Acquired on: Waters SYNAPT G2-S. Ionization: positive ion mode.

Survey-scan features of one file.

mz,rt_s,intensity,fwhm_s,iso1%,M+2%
823.7375,1042,4.8e2,65,-,-
328.2110,1042,3.8e2,60,-,-
834.7230,1042,3.2e2,21,-,-
355.2202,1042,3.0e2,25,-,-
324.2299,1042,2.9e2,73,-,-
710.2095,1046,8.3e2,44,-,-
149.0454,1046,6.6e2,190,-,-
380.2942,1046,6.1e2,149,-,-
307.2030,1046,5.5e2,45,-,-
251.1768,1046,5.2e2,37,-,-
164.1072,1046,4.2e2,207,-,-
668.6118,1046,3.8e2,20,-,-
254.1375,1046,3.6e2,65,-,-
445.0832,1046,3.6e2,45,-,-
362.3673,1046,3.1e2,53,-,-
195.1232,1051,9.2e2,69,-,-
556.4409,1051,7.6e2,114,-,-
431.0859,1051,7.3e2,182,-,-
290.0141,1051,5.5e2,224,-,-
780.7072,1051,3.8e2,57,-,-
148.0867,1051,3.6e2,35,-,-
401.2357,1051,3.6e2,28,-,-
402.3587,1051,3.1e2,45,-,-
600.4664,1054,6.5e2,82,-,-
324.3250,1054,6.4e2,159,-,-
809.7405,1054,6.2e2,52,-,-
808.7244,1054,5.5e2,28,-,-
825.7709,1054,5.5e2,130,-,-
803.6458,1054,4.8e2,44,-,-
223.1802,1054,4.7e2,45,-,-
373.0614,1054,4.7e2,175,-,-
320.2961,1054,4.5e2,40,-,-
101.0601,1054,4.0e2,174,-,-
519.1377,1058,9.0e2,179,-,-
838.7623,1058,8.6e2,90,-,-
199.1808,1058,6.7e2,110,-,-
252.1957,1058,6.5e2,114,-,-
407.3360,1058,6.2e2,199,-,-
327.3813,1058,5.8e2,20,-,-
265.0189,1058,5.5e2,107,-,-
231.2521,1058,4.9e2,98,-,-
694.1810,1058,4.8e2,69,-,-
154.1230,1058,4.2e2,85,-,-
279.2066,1058,3.7e2,33,-,-
832.6862,1058,3.6e2,24,78,-
401.9842,1058,3.5e2,159,-,-
781.6995,1058,3.3e2,65,-,-
166.0866,1058,2.9e2,45,-,-
294.2054,1063,8.1e2,179,-,-
848.7579,1063,7.3e2,174,-,-
628.4969,1063,5.3e2,102,-,-
822.7348,1063,4.7e2,45,-,-
815.6508,1063,4.5e2,85,-,-
221.1391,1063,4.4e2,45,-,-
714.5841,1063,3.8e2,37,-,-
137.0958,1063,3.6e2,40,-,-
167.1168,1063,3.3e2,45,-,-
453.2084,1063,2.9e2,40,-,-
254.9746,1063,2.8e2,70,-,-
224.1648,1066,6.0e2,65,-,-
286.3099,1066,5.7e2,69,-,-
292.1900,1066,5.6e2,130,-,-
187.1261,1066,5.2e2,73,-,-
174.0906,1066,5.0e2,105,-,-
321.1299,1066,4.2e2,45,-,-
215.1248,1066,4.1e2,20,-,-
847.7475,1066,4.0e2,53,-,-
708.1274,1066,3.6e2,98,-,-
152.1071,1071,9.0e2,240,-,-
820.7211,1071,4.6e2,25,-,-
270.3149,1071,3.6e2,53,-,-
766.6925,1071,3.3e2,33,-,-
306.2174,1071,3.3e2,40,-,-
436.3579,1071,3.2e2,40,-,-
723.5159,1074,8.7e2,45,-,-
838.2268,1074,7.0e2,77,-,-
298.0453,1074,5.7e2,125,-,-
753.2356,1074,5.7e2,73,-,-
608.3832,1074,5.2e2,117,-,-
564.3581,1074,4.6e2,227,-,-
109.1016,1074,3.6e2,114,-,-
828.2590,1074,3.1e2,65,-,-
315.1769,1074,3.1e2,25,-,-
369.3829,1079,8.9e2,105,-,-
175.1328,1079,8.2e2,157,-,-
539.1584,1079,7.7e2,80,-,-
309.1888,1079,7.0e2,174,-,-
322.2116,1079,6.7e2,167,-,-
210.1571,1079,5.8e2,90,-,-
807.7194,1079,3.6e2,77,-,-
230.1392,1079,3.6e2,57,-,-
546.3941,1079,3.5e2,57,-,-
844.6870,1079,3.1e2,28,-,-
239.1486,1083,8.0e2,170,-,-
786.6018,1083,6.9e2,97,-,-
282.2039,1083,5.6e2,40,-,-
512.4121,1083,5.6e2,32,-,-
540.4439,1083,5.3e2,44,-,-
430.3882,1083,4.9e2,45,-,-
313.3205,1083,4.8e2,44,-,-
239.1761,1083,4.3e2,73,-,-
124.1118,1083,3.5e2,45,-,-
153.1024,1083,3.5e2,53,-,-
678.4761,1083,3.2e2,28,-,-
170.1367,1086,7.8e2,162,-,-
341.3517,1086,6.3e2,130,-,-
121.0402,1086,5.2e2,187,-,-
652.4101,1086,4.9e2,255,-,-
838.7806,1086,4.8e2,37,-,-
441.3182,1086,4.5e2,49,-,-
362.3710,1086,3.6e2,42,-,-
359.0123,1086,3.4e2,20,-,-
684.5534,1086,2.9e2,57,-,-
728.5778,1086,2.6e2,37,-,-
264.1945,1086,2.6e2,17,-,-
432.2793,1091,6.3e2,114,-,-
228.1015,1091,6.0e2,130,-,-
415.2549,1091,5.7e2,60,-,-
271.1519,1091,4.6e2,69,-,-
308.2330,1091,4.4e2,17,-,-
297.0223,1091,3.8e2,28,-,-
209.0291,1091,3.6e2,98,-,-
705.1344,1095,8.8e2,70,-,-
193.1451,1095,6.7e2,260,-,-
710.2107,1095,6.7e2,40,-,-
520.3313,1095,5.7e2,187,-,-
179.1188,1095,5.1e2,101,-,-
615.1841,1095,4.4e2,45,-,-
795.7173,1095,4.1e2,147,-,-
202.1792,1095,3.0e2,69,-,-
388.3905,1099,5.4e2,28,-,-
732.5459,1099,3.6e2,32,-,-
828.5149,1099,2.8e2,28,-,-
369.4254,1099,2.8e2,40,-,-
177.1124,1103,9.1e2,284,-,-
224.0602,1103,6.0e2,227,-,-
198.9903,1103,5.1e2,69,-,-
327.3810,1103,4.3e2,21,-,-
151.1234,1103,3.5e2,40,-,-
796.7397,1108,7.0e2,57,-,-
277.1904,1108,4.6e2,82,-,-
299.1610,1108,4.1e2,118,-,-
381.2527,1108,3.1e2,80,-,-
845.6898,1108,3.0e2,25,-,-
282.9933,1108,2.9e2,33,-,-
176.1072,1111,7.0e2,252,-,-
835.7509,1111,6.4e2,154,-,-
184.1809,1111,6.0e2,48,-,-
267.9965,1111,5.6e2,137,-,-
834.7499,1111,4.5e2,125,-,-
700.5594,1111,4.0e2,53,-,-
228.2691,1111,3.9e2,57,-,-
651.1410,1111,3.3e2,37,-,-
298.0783,1111,3.1e2,37,-,-
824.7523,1115,7.3e2,105,-,-
750.5254,1115,5.5e2,41,-,-
315.1777,1115,5.1e2,62,-,-
195.1134,1115,4.6e2,37,-,-
261.1972,1115,4.4e2,60,-,-
526.4309,1115,4.4e2,28,-,-
753.2276,1115,3.3e2,33,-,-
282.2071,1119,5.8e2,32,-,-
281.1864,1119,5.2e2,57,-,-
711.2117,1119,3.6e2,17,-,-
335.1685,1119,3.5e2,77,-,-
168.1121,1119,2.7e2,42,-,-
780.1562,1123,7.5e2,37,-,-
239.1457,1123,5.4e2,40,-,-
308.0256,1123,4.7e2,77,-,-
451.3617,1123,3.4e2,33,-,-
577.1276,1123,3.4e2,24,-,-
418.0347,1123,3.3e2,77,-,-
308.2368,1123,3.3e2,28,-,-
521.1372,1123,3.1e2,130,-,-
311.2033,1128,4.8e2,137,-,-
658.5114,1128,3.9e2,57,-,-
319.2828,1128,3.4e2,28,-,-
121.1015,1128,3.0e2,17,-,-
623.6177,1128,2.9e2,41,-,-
578.1286,1128,2.8e2,40,-,-
430.0906,1131,7.6e2,35,-,-
693.1769,1131,7.4e2,297,-,-
786.5913,1131,5.1e2,146,-,-
809.7350,1131,5.0e2,52,-,-
496.4198,1131,4.8e2,114,-,-
391.3393,1131,4.7e2,102,-,-
236.1642,1131,4.2e2,57,-,-
374.3414,1131,4.0e2,53,-,-
362.3694,1136,5.9e2,41,-,-
351.0988,1136,5.6e2,121,-,-
431.0846,1136,5.3e2,78,-,-
193.1695,1136,5.3e2,157,-,-
170.1322,1136,4.5e2,28,-,-
236.2005,1136,4.2e2,28,-,-
225.1607,1136,3.8e2,78,-,-
136.1124,1136,2.7e2,48,-,-
178.1225,1140,6.8e2,192,-,-
821.7363,1140,6.3e2,78,-,-
241.2356,1140,5.3e2,77,-,-
376.3565,1140,4.9e2,150,-,-
